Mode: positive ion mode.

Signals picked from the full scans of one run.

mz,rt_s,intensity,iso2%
186.980,873,2.9e1,-
548.518,873,2.3e1,-
454.442,873,2.0e1,-
660.632,873,1.6e1,-
584.609,873,9.4e0,-
140.994,873,4.9e1,-
495.471,873,1.5e1,-
656.609,873,1.1e1,-
663.460,873,9.5e0,-
649.604,873,8.2e0,-
313.269,874,5.3e1,-
544.468,874,1.4e1,-
447.243,874,5.4e1,-
502.424,874,1.2e1,-
576.531,875,2.4e1,-
158.959,875,1.8e1,-
630.577,875,1.7e1,-
624.626,875,1.7e1,-
633.619,875,1.6e1,-
456.433,875,1.1e1,-
598.622,875,9.1e0,-
644.589,875,1.5e1,-
639.625,875,1.0e1,-
113.513,875,7.8e0,-
566.550,876,3.2e1,-
157.079,876,2.7e1,-
508.482,876,2.3e1,-
145.958,876,2.3e1,-
245.883,876,2.2e1,-
564.537,876,3.2e1,-
577.554,876,1.2e1,-
631.612,876,9.1e0,-
652.663,876,9.1e0,-
554.574,877,2.5e1,-
143.069,877,1.3e1,-
527.224,877,1.0e1,-
559.489,877,9.1e0,-
541.185,877,2.6e1,-
142.986,877,2.2e1,-
616.571,877,2.1e1,-
